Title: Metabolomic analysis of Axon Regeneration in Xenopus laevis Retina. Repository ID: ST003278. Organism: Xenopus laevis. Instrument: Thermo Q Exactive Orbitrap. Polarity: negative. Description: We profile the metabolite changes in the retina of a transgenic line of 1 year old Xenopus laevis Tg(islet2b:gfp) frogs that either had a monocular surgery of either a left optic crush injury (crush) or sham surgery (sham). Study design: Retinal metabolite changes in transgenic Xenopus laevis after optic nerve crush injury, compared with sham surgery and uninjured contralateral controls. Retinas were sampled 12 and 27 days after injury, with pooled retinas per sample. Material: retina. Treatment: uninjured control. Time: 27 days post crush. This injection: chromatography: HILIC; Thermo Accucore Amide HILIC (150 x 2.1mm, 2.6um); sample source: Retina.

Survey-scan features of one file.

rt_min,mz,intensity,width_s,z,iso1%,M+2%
5.28,157.870,5.7e4,7,-,-,-
5.28,186.883,5.6e4,4,-,-,-
5.28,68.994,5.5e4,4,-,-,-
5.28,178.815,5.4e4,4,-,-,-
5.28,159.859,5.4e4,5,-,-,-
5.28,185.865,5.3e4,6,-,-,-
5.28,168.875,5.2e4,4,-,-,-
5.28,231.932,4.9e4,7,-,-,-
5.28,274.890,4.6e4,6,-,-,-
5.28,162.902,4.6e4,7,-,-,-
5.28,183.848,4.6e4,4,-,-,-
5.28,248.961,4.0e4,8,-,-,-
5.28,225.846,3.7e4,4,-,-,-
5.28,309.959,3.7e4,5,-,-,-
5.28,127.000,3.7e4,6,-,-,-
5.28,208.070,3.3e4,15,-,-,-
5.28,87.709,3.2e4,8,-,-,-
5.28,293.007,2.9e4,10,-,-,-
5.28,298.097,2.6e4,5,-,-,-
5.28,182.988,2.6e4,8,-,-,-
5.28,129.962,2.4e4,6,-,-,-
5.28,300.097,2.1e4,7,-,-,-
5.28,211.059,2.1e4,6,-,-,-
5.28,138.019,1.9e4,8,-,-,-
5.28,336.078,1.8e4,9,-,-,-
5.28,161.071,1.5e4,8,-,-,-
5.30,150.887,4.6e4,4,-,-,-
5.31,267.848,7.3e4,7,-,-,-
5.31,209.061,7.0e4,7,-,-,-
5.31,195.816,5.8e4,6,-,-,-
5.31,345.184,1.1e4,14,-,-,-
5.33,381.161,2.7e5,4,1,19,21
5.33,118.930,2.5e5,6,-,-,-
5.33,211.065,2.0e5,7,-,-,-
5.33,102.956,1.9e5,8,-,-,-
5.33,138.859,1.9e5,4,-,-,-
5.33,92.927,1.5e5,4,-,-,-
5.33,250.112,1.5e5,7,1,16,37
5.33,84.950,1.4e5,8,-,-,-
5.33,108.901,1.4e5,6,-,-,-
5.33,236.096,1.2e5,7,-,-,-
5.33,110.898,1.2e5,4,-,-,-
5.33,265.851,1.2e5,4,-,-,-
5.33,179.841,9.5e4,3,-,-,-
5.33,120.927,9.5e4,6,-,-,-
5.33,113.988,8.4e4,7,-,-,-
5.33,256.822,7.1e4,6,-,-,-
5.33,253.827,6.5e4,6,-,-,-
5.33,258.819,5.9e4,7,-,-,-
5.33,130.957,4.9e4,7,-,-,-
5.33,186.918,4.8e4,6,-,-,-
5.33,196.947,4.8e4,5,-,-,-
5.33,140.985,4.6e4,7,-,-,-
5.33,386.075,4.0e4,9,-,-,-
5.33,89.023,3.8e4,8,-,-,-
5.33,164.839,3.5e4,6,-,-,-
5.33,81.977,3.4e4,8,-,-,-
5.33,328.128,3.3e4,8,-,-,-
5.33,142.981,3.2e4,7,-,-,-
5.33,192.929,3.1e4,3,-,-,-
5.33,321.211,2.7e4,7,-,-,-
5.33,119.946,2.6e4,7,-,-,-
5.33,120.928,2.6e4,5,-,-,-
5.33,391.189,2.5e4,7,-,-,-
5.33,152.884,2.5e4,5,-,-,-
5.33,992.677,2.2e4,10,-,-,-
5.33,993.583,2.1e4,4,-,-,-
5.33,423.207,2.1e4,7,-,-,-
5.33,98.024,2.1e4,8,-,-,-
5.33,202.892,2.1e4,4,-,-,-
5.33,112.895,1.9e4,3,-,-,-
5.33,314.113,1.8e4,9,-,-,-
5.33,188.971,1.7e4,4,-,-,-
5.33,212.921,1.6e4,8,-,-,-
5.33,197.340,1.4e4,9,-,-,-
5.33,112.896,1.3e4,8,-,-,-
5.33,181.081,1.3e4,13,-,-,-
5.35,344.979,1.5e4,32,-,-,-
5.35,246.874,8.6e3,13,-,-,-
5.38,135.894,5.1e4,4,-,-,-
5.40,384.161,1.3e4,7,-,-,-
5.40,153.991,1.0e4,9,-,-,-
5.44,209.834,2.2e5,5,-,-,-
5.44,102.956,2.1e5,9,-,-,-
5.44,223.849,1.1e5,5,-,-,-
5.44,265.851,9.8e4,5,-,-,-
5.44,94.924,9.2e4,6,-,-,-
5.44,108.901,8.9e4,4,-,-,-
5.44,136.861,8.8e4,6,-,-,-
5.44,258.047,8.4e4,5,-,-,-
5.44,104.953,7.7e4,3,-,-,-
5.44,197.803,6.9e4,4,-,-,-
5.44,170.870,6.5e4,4,-,-,-
5.44,195.816,6.3e4,4,-,-,-
5.44,172.084,6.0e4,7,-,-,-
5.44,267.849,4.6e4,5,-,-,-
5.44,279.867,3.1e4,12,-,-,-
5.44,180.899,2.9e4,3,-,-,-
5.44,199.800,2.8e4,6,-,-,-
5.44,100.003,2.4e4,5,-,-,-
